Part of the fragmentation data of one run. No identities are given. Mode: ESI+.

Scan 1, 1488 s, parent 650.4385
184.1179 = 100%, 524.4948 = 81%, 632.5662 = 21%, 185.1347 = 3%, 506.5692 = 3%, 509.5624 = 3%
592.6313 = 3%, 618.5438 = 2%, 633.6592 = 2%, 614.6184 = 2%

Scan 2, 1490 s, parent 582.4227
524.5315 = 100%, 565.5718 = 28%, 564.5472 = 23%, 371.1710 = 17%, 441.4879 = 7%, 526.4125 = 7%
537.4966 = 5%, 519.1959 = 5%, 523.5597 = 4%, 519.8301 = 3%, 547.6386 = 3%, 525.4771 = 3%
522.4276 = 3%, 550.4839 = 2%

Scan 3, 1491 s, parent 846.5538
828.7089 = 100%, 812.7463 = 20%, 810.7017 = 17%, 184.0728 = 12%, 661.7245 = 10%, 728.5820 = 6%
794.7382 = 4%, 705.6311 = 4%, 814.6450 = 3%, 829.6378 = 3%, 634.6046 = 3%, 792.6569 = 3%
496.4798 = 2%, 787.7103 = 2%

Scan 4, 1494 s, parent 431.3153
413.4073 = 100%, 395.4075 = 15%, 303.3076 = 7%, 321.0377 = 7%, 319.1954 = 6%, 367.4096 = 5%
283.2644 = 4%, 371.3893 = 4%, 269.2444 = 4%, 237.3009 = 3%, 355.3668 = 3%, 287.3150 = 3%
191.1882 = 2%, 201.2195 = 2%

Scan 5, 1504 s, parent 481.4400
464.3548 = 100%, 481.4330 = 68%, 463.3851 = 64%, 341.3528 = 31%, 421.3245 = 11%, 445.3903 = 8%
435.3185 = 8%, 423.2757 = 6%, 340.3412 = 6%, 437.3919 = 6%, 422.2592 = 5%, 449.4606 = 5%
465.5050 = 4%, 227.1424 = 3%

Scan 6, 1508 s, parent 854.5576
836.6807 = 100%, 818.7020 = 17%, 795.6237 = 10%, 669.6517 = 10%, 184.0537 = 10%, 837.6564 = 6%
713.5232 = 5%, 820.7515 = 3%, 822.6187 = 3%, 810.6903 = 3%, 522.4559 = 2%, 695.6980 = 2%

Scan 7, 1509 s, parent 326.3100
308.3410 = 100%, 309.3593 = 26%, 268.3350 = 6%, 285.3501 = 3%, 123.0808 = 3%, 251.1117 = 2%
263.2633 = 2%

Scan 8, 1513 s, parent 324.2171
279.2474 = 100%, 306.3329 = 64%, 307.2633 = 20%, 305.3416 = 7%, 264.3272 = 5%, 226.1909 = 5%
268.2641 = 4%, 296.3547 = 4%, 151.0947 = 3%, 222.0553 = 3%, 169.2039 = 3%, 238.2634 = 3%
177.2021 = 3%, 184.2069 = 3%

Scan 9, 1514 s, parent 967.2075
949.7378 = 100%, 948.8182 = 73%, 931.7880 = 24%, 950.7220 = 23%, 907.7983 = 21%, 650.6556 = 20%
934.6619 = 15%, 908.7256 = 14%, 806.6302 = 12%, 935.7965 = 11%, 906.9260 = 11%, 879.7727 = 11%
794.7500 = 11%, 861.5287 = 9%

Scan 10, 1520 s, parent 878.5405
860.6815 = 100%, 646.5312 = 78%, 660.5665 = 58%, 718.5515 = 37%, 689.5903 = 31%, 184.0670 = 28%
688.5120 = 23%, 634.5870 = 23%, 819.6427 = 20%, 842.7369 = 18%, 594.4614 = 16%, 671.5421 = 15%
844.6805 = 14%, 818.6661 = 12%

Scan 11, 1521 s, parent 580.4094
496.4924 = 100%, 562.5128 = 20%, 524.4689 = 19%, 439.4922 = 19%, 525.3492 = 7%, 497.5082 = 6%
563.5071 = 5%, 376.3275 = 3%, 478.5120 = 2%, 571.3829 = 2%

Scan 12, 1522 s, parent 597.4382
580.4885 = 100%, 579.4899 = 44%, 539.4813 = 22%, 537.3259 = 6%, 534.4952 = 5%, 561.6575 = 5%
456.4813 = 5%, 538.3748 = 4%, 552.4037 = 4%, 541.4142 = 4%, 467.3371 = 4%, 521.4077 = 3%
455.5066 = 3%, 313.1431 = 3%

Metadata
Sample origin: Mus musculus; MERS coronavirus
MS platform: LTQ Orbitrap Velos
Run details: material: lung; strain: C57BL/6J-hDPP4; treatment: icMERS-CoV MA1 infection, 5x10^6 pfu; time: day 4; method: lipidomics LC-MS/MS positive mode, LTQ Orbitrap Velos, HSS T3; dose: 5x10^6 pfu
Dataset: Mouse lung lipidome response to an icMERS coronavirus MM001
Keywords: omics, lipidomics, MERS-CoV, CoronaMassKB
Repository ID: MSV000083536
